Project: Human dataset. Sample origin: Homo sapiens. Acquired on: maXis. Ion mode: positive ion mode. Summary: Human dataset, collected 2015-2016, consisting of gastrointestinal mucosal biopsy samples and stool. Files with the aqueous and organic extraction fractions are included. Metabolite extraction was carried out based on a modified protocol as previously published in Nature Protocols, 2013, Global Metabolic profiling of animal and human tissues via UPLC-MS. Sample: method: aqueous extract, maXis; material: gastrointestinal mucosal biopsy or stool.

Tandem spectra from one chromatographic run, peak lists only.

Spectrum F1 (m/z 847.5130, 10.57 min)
107.967;0.035|120.079;0.035|129.104;0.036|
130.059;0.043|186.124;0.035|199.101;0.035|
216.076;0.040|227.960;0.037|255.126;0.045|
261.140;0.037|451.276;0.035|513.164;0.035|
553.927;0.039|582.921;0.039|583.777;0.036|
586.116;0.038|621.956;0.036|633.629;0.039|
682.058;0.039|689.208;0.038|709.056;0.038|
847.515;1.000

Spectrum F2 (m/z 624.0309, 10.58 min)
331.955;0.024|393.972;0.034|413.977;0.021|
415.973;0.022|455.987;0.033|475.993;0.029|
477.990;0.058|540.004;0.126|558.017;0.043|
622.029;1.000|624.030;0.027

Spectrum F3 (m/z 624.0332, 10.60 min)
393.968;0.033|413.977;0.024|455.990;0.026|
475.993;0.027|477.989;0.051|540.006;0.108|
541.008;0.025|558.014;0.044|622.029;1.000|
624.034;0.029

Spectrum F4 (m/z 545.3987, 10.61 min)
134.038;0.122|139.050;0.124|146.030;0.126|
223.092;0.165|297.922;0.132|301.018;0.128|
311.183;0.122|331.968;0.136|367.073;0.122|
381.099;0.132|405.957;0.122|406.936;0.132|
426.205;0.120|453.355;0.171|458.897;0.122|
464.071;0.126|493.996;0.144|500.738;0.132|
510.260;0.128|543.153;0.126|543.355;0.124|
545.399;1.000

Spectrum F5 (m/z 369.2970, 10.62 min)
114.916;0.066|120.983;0.076|164.995;0.067|
186.926;0.076|218.970;0.078|223.101;0.067|
229.918;0.107|230.066;0.067|243.149;0.081|
250.877;0.066|250.915;0.067|254.065;0.067|
258.980;0.077|281.174;0.137|290.925;0.112|
292.951;0.070|293.185;0.070|299.192;0.167|
301.188;0.075|324.322;0.101|346.233;0.106|
369.295;1.000

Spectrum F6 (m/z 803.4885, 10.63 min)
184.072;0.048|185.045;0.033|223.065;0.030|
244.946;0.030|267.104;0.031|273.156;0.030|
320.148;0.032|401.039;0.032|460.895;0.034|
473.057;0.032|503.008;0.034|511.745;0.033|
538.532;0.034|557.907;0.036|577.715;0.032|
617.011;0.030|667.819;0.035|716.346;0.034|
716.922;0.031|728.408;0.033|800.979;0.032|
803.490;1.000

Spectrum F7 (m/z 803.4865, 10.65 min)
182.092;0.037|186.969;0.033|188.150;0.037|
231.129;0.047|271.104;0.035|282.851;0.031|
317.185;0.038|323.877;0.035|344.071;0.035|
401.119;0.031|425.519;0.032|430.051;0.033|
528.881;0.038|536.290;0.031|594.263;0.034|
597.562;0.032|626.336;0.033|729.020;0.035|
731.311;0.034|777.430;0.039|780.679;0.044|
803.489;1.000

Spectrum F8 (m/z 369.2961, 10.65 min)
106.040;0.075|116.984;0.072|142.935;0.081|
156.010;0.078|210.034;0.081|218.914;0.072|
235.174;0.073|240.839;0.079|249.967;0.125|
259.073;0.078|259.990;0.086|266.295;0.074|
269.919;0.090|271.932;0.112|282.181;0.074|
289.988;0.078|299.189;0.103|317.205;0.107|
318.207;0.077|319.163;0.078|355.961;0.097|
369.296;1.000

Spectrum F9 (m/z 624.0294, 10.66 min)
331.949;0.020|393.971;0.035|415.971;0.021|
455.986;0.028|475.993;0.041|477.990;0.056|
540.004;0.135|558.016;0.040|622.028;1.000|
624.030;0.030

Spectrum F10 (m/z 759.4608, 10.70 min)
125.002;0.040|129.096;0.024|136.085;0.024|
138.089;0.022|175.923;0.023|184.072;0.362|
185.076;0.029|220.161;0.024|251.152;0.022|
375.945;0.022|432.170;0.026|434.349;0.024|
441.120;0.024|501.460;0.024|538.222;0.024|
586.049;0.024|621.999;0.023|624.445;0.024|
684.243;0.025|704.908;0.026|705.404;0.028|
759.462;1.000

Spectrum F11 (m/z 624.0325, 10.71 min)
393.970;0.034|413.978;0.020|415.970;0.020|
455.986;0.024|475.992;0.026|477.989;0.053|
540.004;0.144|541.008;0.021|558.016;0.038|
622.029;1.000|624.029;0.026

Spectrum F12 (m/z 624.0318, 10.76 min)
393.968;0.024|415.972;0.023|455.990;0.028|
475.993;0.035|477.990;0.051|540.004;0.139|
558.014;0.047|622.029;1.000|624.037;0.033

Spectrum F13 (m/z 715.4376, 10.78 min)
104.051;0.024|117.092;0.025|126.090;0.028|
136.057;0.026|170.111;0.024|176.996;0.024|
184.071;0.042|228.126;0.025|228.956;0.025|
268.078;0.024|337.111;0.025|457.700;0.029|
501.816;0.024|561.197;0.025|579.596;0.025|
580.929;0.025|612.502;0.024|616.434;0.025|
619.462;0.025|622.015;0.026|675.923;0.028|
715.434;1.000

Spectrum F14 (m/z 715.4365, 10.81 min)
138.089;0.038|152.999;0.035|171.128;0.038|
184.070;0.042|218.944;0.039|222.994;0.039|
329.221;0.038|371.206;0.038|383.200;0.044|
400.286;0.035|417.160;0.039|417.502;0.038|
444.533;0.038|453.266;0.035|503.985;0.037|
504.790;0.044|534.121;0.037|573.084;0.038|
648.200;0.037|650.995;0.038|662.357;0.036|
715.438;1.000

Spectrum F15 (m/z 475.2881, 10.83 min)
65.890;0.116|137.062;0.119|183.052;0.142|
206.930;0.116|211.997;0.125|241.971;0.114|
247.020;0.119|251.045;0.269|261.842;0.114|
267.306;0.140|268.104;0.118|277.087;0.112|
307.109;1.000|311.951;0.108|340.816;0.110|
363.168;0.354|364.173;0.134|367.012;0.116|
407.988;0.127|433.251;0.119|473.264;0.127|
475.285;0.233

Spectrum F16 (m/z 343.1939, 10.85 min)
95.083;0.077|105.003;0.143|105.069;0.061|
109.097;0.056|110.974;0.063|112.987;0.075|
113.979;0.061|153.024;0.064|158.882;0.056|
165.027;0.081|168.987;0.058|171.115;0.070|
203.092;0.075|205.052;0.057|217.066;0.059|
230.135;0.071|235.085;0.056|264.126;0.063|
290.107;0.067|319.201;0.076|325.187;0.081|
343.193;1.000

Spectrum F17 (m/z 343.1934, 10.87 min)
104.999;0.049|111.981;0.088|119.085;0.047|
123.017;0.047|133.030;0.060|146.974;0.047|
148.004;0.046|175.041;0.057|179.081;0.068|
186.053;0.049|193.060;0.062|205.062;0.053|
207.056;0.052|211.063;0.063|223.033;0.067|
259.178;0.049|263.094;0.113|303.221;0.052|
305.217;0.047|319.191;0.105|321.224;0.070|
343.193;1.000

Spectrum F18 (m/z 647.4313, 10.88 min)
203.177;0.024|327.215;0.081|328.229;0.024|
343.194;1.000|344.197;0.271|345.199;0.042|
347.185;0.027|361.203;0.298|362.208;0.060|
363.212;0.020|367.189;0.073

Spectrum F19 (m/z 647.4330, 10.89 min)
325.185;0.023|327.216;0.091|328.221;0.060|
329.215;0.035|343.194;1.000|344.197;0.203|
345.189;0.042|346.190;0.020|347.186;0.022|
361.207;0.218|362.208;0.066|367.194;0.051|
368.196;0.040|629.450;0.036

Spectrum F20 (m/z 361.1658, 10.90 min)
140.982;0.176|146.996;0.161|154.996;0.246|
157.012;0.163|164.998;0.245|166.995;0.172|
167.009;0.215|169.013;0.262|170.996;0.241|
176.991;0.183|179.012;0.324|181.012;0.219|
182.993;0.206|185.010;0.259|211.027;0.174|
215.033;0.213|231.051;0.166|319.192;0.758|
320.198;0.313|337.208;1.000|338.206;0.307|
343.200;0.199

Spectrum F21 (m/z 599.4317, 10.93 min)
134.089;0.098|189.040;0.077|227.105;0.090|
255.065;0.072|272.856;0.096|319.194;1.000|
320.197;0.269|321.215;0.087|337.206;0.777|
338.207;0.234|339.204;0.103|341.672;0.089|
343.192;0.284|355.214;0.122|381.903;0.071|
389.261;0.091|395.198;0.076|447.279;0.112|
451.898;0.087|505.341;0.098|541.964;0.087|
549.244;0.071

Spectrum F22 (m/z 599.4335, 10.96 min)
117.088;0.091|142.996;0.098|165.092;0.084|
186.836;0.102|229.058;0.084|257.930;0.086|
319.194;0.729|320.196;0.138|321.208;0.105|
324.242;0.086|331.214;0.106|337.206;1.000|
338.207;0.349|339.208;0.214|343.190;0.152|
344.196;0.084|355.208;0.144|356.191;0.084|
363.228;0.084|422.744;0.094|510.076;0.088|
563.387;0.133

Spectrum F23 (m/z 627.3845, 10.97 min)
133.086;0.061|185.134;0.062|189.090;0.103|
207.093;0.063|255.835;0.064|338.208;0.096|
343.196;0.316|344.199;0.335|345.200;0.096|
347.191;0.078|349.212;0.265|361.202;0.122|
362.206;0.177|401.279;0.074|477.989;0.072|
479.985;0.073|508.549;0.071|521.193;0.064|
606.449;0.064|624.026;0.256|625.040;0.111|
627.384;1.000

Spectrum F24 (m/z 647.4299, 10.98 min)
125.133;0.136|245.176;0.121|251.085;0.121|
303.062;0.115|324.988;0.119|327.209;0.222|
338.417;0.142|343.192;1.000|343.289;0.125|
344.196;0.271|345.199;0.158|354.909;0.148|
361.210;0.156|362.053;0.130|367.189;0.163|
382.884;0.134|397.092;0.146|424.075;0.121|
438.228;0.158|565.268;0.121|605.144;0.119|
629.451;0.138

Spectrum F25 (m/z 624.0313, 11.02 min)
331.955;0.021|393.969;0.036|413.978;0.021|
415.973;0.022|455.987;0.029|475.992;0.032|
477.988;0.054|540.005;0.148|558.016;0.045|
622.029;1.000|624.036;0.028

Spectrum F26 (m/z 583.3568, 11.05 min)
108.054;0.061|130.048;0.060|139.031;0.071|
184.088;0.059|226.071;0.071|232.108;0.081|
254.948;0.083|287.948;0.061|310.697;0.061|
326.932;0.061|331.812;0.063|343.199;0.067|
351.199;0.066|372.081;0.075|388.215;0.062|
397.171;0.076|441.124;0.060|502.374;0.068|
542.641;0.063|558.017;0.139|581.707;0.063|
583.361;1.000

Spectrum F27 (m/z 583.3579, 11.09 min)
106.052;0.093|133.086;0.108|146.090;0.115|
188.117;0.096|200.951;0.098|204.018;0.096|
211.027;0.093|282.985;0.094|291.030;0.093|
295.981;0.108|327.667;0.117|340.221;0.110|
360.880;0.108|360.911;0.100|402.148;0.098|
413.713;0.105|431.852;0.105|497.257;0.110|
498.581;0.094|558.012;0.194|570.228;0.107|
583.360;1.000

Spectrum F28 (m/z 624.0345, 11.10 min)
331.955;0.021|393.969;0.029|413.975;0.023|
415.973;0.027|455.988;0.029|475.993;0.024|
477.988;0.056|540.006;0.128|541.004;0.026|
558.016;0.059|622.029;1.000|624.034;0.025

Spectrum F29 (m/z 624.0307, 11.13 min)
393.970;0.037|413.978;0.022|415.972;0.020|
455.988;0.033|477.988;0.075|540.006;0.134|
541.010;0.024|558.017;0.042|622.029;1.000|
624.033;0.031

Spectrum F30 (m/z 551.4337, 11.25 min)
104.059;0.368|168.098;0.373|183.122;0.328|
185.010;0.293|203.109;0.284|240.033;0.363|
261.118;0.293|267.101;0.318|285.105;0.299|
295.194;0.408|296.191;0.353|297.108;0.388|
313.201;1.000|331.215;0.662|341.308;0.328|
363.232;0.313|376.382;0.299|419.190;0.388|
448.183;0.343|472.121;0.328|491.760;0.333|
514.228;0.293

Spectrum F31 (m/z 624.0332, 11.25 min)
393.971;0.034|415.971;0.023|455.988;0.029|
475.996;0.022|477.988;0.060|540.005;0.125|
558.016;0.051|622.029;1.000|624.034;0.031

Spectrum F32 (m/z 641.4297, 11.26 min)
144.072;0.099|195.061;0.119|205.122;0.102|
246.084;0.094|249.046;0.094|275.985;0.098|
304.186;0.122|320.170;0.134|334.150;0.094|
345.204;0.137|346.209;0.114|348.073;0.104|
361.192;0.098|363.214;0.164|385.240;0.098|
438.249;0.099|445.293;0.104|480.946;0.096|
528.749;0.107|551.527;0.101|565.453;0.098|
641.431;1.000

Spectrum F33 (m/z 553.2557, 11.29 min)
161.057;0.128|166.985;0.114|221.128;0.114|
276.223;0.122|294.937;0.122|295.957;0.173|
297.194;0.112|299.328;0.132|301.204;0.112|
313.209;0.280|323.107;0.114|324.920;0.132|
331.210;0.193|338.944;0.116|339.224;0.124|
362.796;0.116|369.342;0.220|371.732;0.136|
371.935;0.116|417.161;0.140|422.163;0.134|
553.254;1.000

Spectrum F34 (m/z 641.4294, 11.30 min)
136.029;0.139|163.020;0.117|177.089;0.156|
209.005;0.131|224.074;0.129|243.108;0.137|
313.199;0.188|320.205;0.117|321.146;0.125|
343.193;0.133|343.698;0.113|345.212;0.293|
358.118;0.154|363.213;0.148|379.314;0.117|
389.258;0.119|447.217;0.127|581.011;0.148|
594.312;0.115|622.596;0.131|638.448;0.117|
641.434;1.000

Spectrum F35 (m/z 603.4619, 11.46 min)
124.078;0.035|144.079;0.033|169.059;0.029|
243.204;0.030|252.940;0.028|261.130;0.033|
269.889;0.030|308.037;0.034|319.197;0.040|
320.152;0.031|321.210;0.766|322.213;0.112|
323.212;0.051|326.982;0.029|329.835;0.035|
337.201;0.056|339.220;1.000|340.223;0.216|
340.273;0.032|341.220;0.035|357.228;0.214|
431.066;0.029

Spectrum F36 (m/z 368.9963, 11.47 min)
109.101;0.112|112.979;0.120|133.994;0.116|
156.889;0.161|202.092;0.133|211.141;0.124|
215.100;0.114|215.182;0.124|245.940;0.130|
269.941;0.114|287.989;0.116|313.940;0.161|
321.209;0.526|322.210;0.183|323.226;0.120|
339.217;1.000|340.229;0.343|342.213;0.112|
353.126;0.116|355.944;0.225|357.235;0.171|
367.218;0.116

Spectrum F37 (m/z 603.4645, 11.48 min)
109.099;0.027|185.015;0.026|190.126;0.028|
191.021;0.030|198.077;0.027|221.919;0.031|
305.236;0.037|319.194;0.061|321.208;0.587|
322.213;0.160|323.250;0.039|337.201;0.104|
339.221;1.000|339.269;0.032|339.729;0.030|
340.223;0.161|341.232;0.043|343.206;0.047|
355.211;0.035|357.229;0.165|358.232;0.087|
578.624;0.027

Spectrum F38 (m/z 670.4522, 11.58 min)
128.078;0.092|244.167;0.109|262.128;0.089|
296.978;0.107|298.086;0.082|309.085;0.090|
341.245;0.085|355.081;0.082|355.175;0.096|
377.750;0.090|389.256;0.100|392.804;0.082|
444.172;0.102|478.331;0.127|497.776;0.092|
517.981;0.088|537.138;0.086|551.158;0.081|
625.057;0.086|629.238;0.088|660.832;0.092|
670.448;1.000

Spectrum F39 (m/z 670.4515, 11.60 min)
209.080;0.072|210.115;0.079|220.061;0.103|
339.230;0.077|357.233;0.107|372.895;0.072|
396.715;0.096|421.676;0.075|456.538;0.081|
504.839;0.077|505.600;0.080|540.006;0.099|
561.356;0.078|577.170;0.099|622.026;0.230|
622.126;0.079|623.033;0.104|625.485;0.098|
633.424;0.073|662.850;0.073|667.431;0.080|
670.453;1.000

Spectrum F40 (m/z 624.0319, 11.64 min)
393.970;0.037|413.975;0.026|415.971;0.029|
455.990;0.022|475.992;0.025|477.988;0.052|
540.005;0.128|558.015;0.039|622.028;1.000|
624.034;0.025

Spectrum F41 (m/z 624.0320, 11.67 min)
393.971;0.033|413.974;0.020|415.973;0.021|
455.986;0.027|475.993;0.035|477.989;0.068|
540.006;0.124|541.008;0.020|558.016;0.049|
622.029;1.000|624.034;0.031

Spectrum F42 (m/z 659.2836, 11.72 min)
110.070;0.060|175.136;0.060|177.115;0.061|
187.029;0.065|206.138;0.070|255.160;0.060|
305.158;0.070|323.229;0.061|328.074;0.061|
355.044;0.073|361.436;0.062|398.946;0.070|
399.884;0.060|404.142;0.087|447.286;0.100|
470.947;0.069|481.749;0.063|503.271;0.068|
591.975;0.075|630.192;0.062|640.980;0.067|
659.281;1.000

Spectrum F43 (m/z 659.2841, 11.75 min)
135.119;0.084|152.933;0.084|188.097;0.091|
207.073;0.087|216.107;0.109|246.987;0.077|
268.276;0.076|283.106;0.094|313.193;0.080|
398.254;0.077|425.999;0.088|447.303;0.099|
468.859;0.080|469.156;0.094|498.194;0.101|
512.168;0.131|515.240;0.085|521.143;0.088|
530.654;0.077|548.074;0.087|557.178;0.077|
659.286;1.000

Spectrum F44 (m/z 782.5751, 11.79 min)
109.097;0.088|146.977;0.081|155.178;0.082|
184.074;1.000|194.997;0.081|200.886;0.081|
208.004;0.078|280.870;0.089|357.293;0.088|
361.271;0.155|463.860;0.092|486.241;0.107|
513.957;0.081|517.781;0.097|547.971;0.084|
592.048;0.102|597.477;0.099|615.224;0.078|
627.402;0.080|628.534;0.082|648.783;0.080|
751.949;0.084

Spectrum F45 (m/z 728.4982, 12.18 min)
95.083;0.070|145.029;0.074|175.134;0.071|
177.111;0.064|184.073;0.209|186.232;0.065|
197.101;0.078|268.097;0.070|285.280;0.066|
287.165;0.065|339.287;0.175|340.282;0.073|
390.174;0.065|442.036;0.067|470.657;0.072|
471.331;0.074|493.514;0.067|503.137;0.066|
505.841;0.066|562.197;0.067|575.215;0.065|
728.495;1.000

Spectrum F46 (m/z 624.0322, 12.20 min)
393.970;0.047|413.977;0.022|415.973;0.022|
455.987;0.026|475.992;0.045|477.988;0.051|
540.005;0.136|558.017;0.057|622.028;1.000|
624.034;0.027

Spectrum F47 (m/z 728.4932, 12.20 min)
123.118;0.073|124.125;0.074|139.038;0.074|
203.109;0.084|265.263;0.068|317.100;0.090|
337.270;0.113|338.281;0.073|339.286;0.260|
350.916;0.064|392.295;0.120|403.294;0.068|
405.199;0.069|419.656;0.064|425.005;0.070|
454.707;0.075|465.070;0.087|489.758;0.068|
507.947;0.080|537.092;0.066|628.819;0.063|
728.495;1.000

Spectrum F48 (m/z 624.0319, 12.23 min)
393.970;0.031|413.977;0.021|415.972;0.027|
455.987;0.022|475.992;0.032|477.988;0.045|
540.005;0.135|558.014;0.042|622.028;1.000|
624.033;0.024

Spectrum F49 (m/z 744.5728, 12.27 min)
97.102;0.084|138.049;0.088|177.113;0.087|
184.074;1.000|185.077;0.131|185.115;0.091|
265.270;0.080|330.374;0.116|367.202;0.080|
501.696;0.077|534.346;0.085|543.141;0.077|
543.684;0.081|558.287;0.084|582.253;0.083|
585.548;0.084|587.567;0.081|603.523;0.116|
605.542;0.116|626.734;0.083|671.351;0.077|
691.294;0.092

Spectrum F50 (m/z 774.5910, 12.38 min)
184.074;1.000|186.079;0.112|311.016;0.084|
339.293;0.083|342.784;0.078|353.969;0.103|
359.249;0.077|386.296;0.100|419.489;0.078|
473.187;0.091|509.186;0.078|527.532;0.080|
552.879;0.107|554.181;0.100|582.936;0.086|
591.532;0.112|591.573;0.083|650.686;0.093|
728.510;0.083|731.064;0.080|742.506;0.097|
774.603;0.186

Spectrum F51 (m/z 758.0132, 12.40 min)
104.067;0.022|104.106;0.024|124.998;0.032|
133.097;0.021|146.977;0.020|160.925;0.024|
183.989;0.021|184.023;0.020|184.073;1.000|
185.077;0.046|264.275;0.024|299.098;0.021|
304.258;0.025|306.282;0.023|332.298;0.021|
339.294;0.032|419.183;0.021|590.533;0.023|
622.021;0.020|740.852;0.022|758.016;0.113

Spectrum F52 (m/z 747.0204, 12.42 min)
121.099;0.070|176.141;0.116|184.072;1.000|
185.076;0.187|186.124;0.073|209.109;0.085|
233.173;0.076|294.025;0.071|302.200;0.074|
313.201;0.137|331.211;0.072|396.802;0.078|
447.295;0.258|505.332;0.118|506.356;0.107|
564.446;0.072|603.532;0.104|604.542;0.101|
605.548;0.135|621.413;0.085|630.092;0.072|
647.866;0.078

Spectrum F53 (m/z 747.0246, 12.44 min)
166.061;0.076|184.073;1.000|184.884;0.066|
186.122;0.065|190.115;0.063|198.961;0.063|
389.259;0.083|390.256;0.060|429.285;0.075|
446.310;0.074|447.293;0.088|489.002;0.061|
549.058;0.063|561.355;0.061|563.366;0.114|
603.529;0.094|605.538;0.125|607.536;0.067|
620.403;0.076|660.551;0.062|737.500;0.100|
738.521;0.068

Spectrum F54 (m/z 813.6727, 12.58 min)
120.974;0.037|123.118;0.038|144.017;0.041|
146.981;0.034|173.136;0.035|184.073;1.000|
185.076;0.112|186.070;0.035|207.998;0.127|
267.273;0.054|301.194;0.037|341.302;0.034|
341.326;0.039|521.338;0.034|529.183;0.037|
603.434;0.034|605.542;0.054|629.543;0.091|
630.538;0.056|631.547;0.039|675.266;0.035|
810.678;0.034

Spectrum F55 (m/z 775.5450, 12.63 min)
117.093;0.077|124.063;0.079|132.069;0.090|
133.088;0.079|157.103;0.144|175.130;0.126|
184.073;1.000|185.074;0.127|186.120;0.086|
233.178;0.102|302.200;0.074|352.289;0.082|
425.011;0.075|505.337;0.092|506.340;0.095|
561.396;0.073|563.365;0.182|564.390;0.077|
591.527;0.208|592.559;0.079|657.474;0.080|
679.431;0.090

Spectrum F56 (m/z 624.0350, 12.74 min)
393.969;0.028|415.971;0.027|455.987;0.022|
475.993;0.030|477.987;0.050|540.006;0.115|
558.016;0.035|622.029;1.000|624.033;0.033

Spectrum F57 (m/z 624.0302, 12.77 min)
393.968;0.027|413.978;0.025|455.985;0.033|
475.991;0.032|477.989;0.066|540.007;0.159|
541.008;0.030|558.018;0.048|622.029;1.000|
624.033;0.033

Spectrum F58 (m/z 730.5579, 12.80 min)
125.001;0.089|161.127;0.097|180.041;0.108|
184.073;1.000|241.999;0.100|247.268;0.106|
264.269;0.096|274.097;0.091|294.314;0.199|
307.301;0.120|308.301;0.123|337.266;0.119|
339.285;0.129|340.290;0.149|392.281;0.129|
464.349;0.094|544.485;0.088|580.587;0.103|
589.546;0.225|590.548;0.120|591.574;0.117|
633.594;0.094

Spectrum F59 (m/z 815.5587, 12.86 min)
64.945;0.060|124.997;0.069|157.123;0.049|
167.837;0.055|184.072;1.000|185.075;0.077|
207.996;0.165|267.270;0.060|341.309;0.050|
352.284;0.049|409.445;0.051|627.539;0.067|
629.545;0.110|630.543;0.062|631.559;0.057|
632.562;0.091|633.573;0.053|726.733;0.050|
808.555;0.047|812.946;0.049|813.531;0.058|
815.559;0.488

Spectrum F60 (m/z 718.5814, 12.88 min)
124.995;0.078|140.016;0.093|155.010;0.086|
169.018;0.075|184.073;1.000|252.272;0.108|
253.272;0.135|257.921;0.079|264.268;0.206|
265.276;0.122|266.269;0.078|284.295;0.207|
353.265;0.085|438.124;0.076|518.489;0.122|
533.326;0.081|536.501;0.088|538.523;0.331|
539.518;0.175|556.533;0.145|557.537;0.128|
698.577;0.113
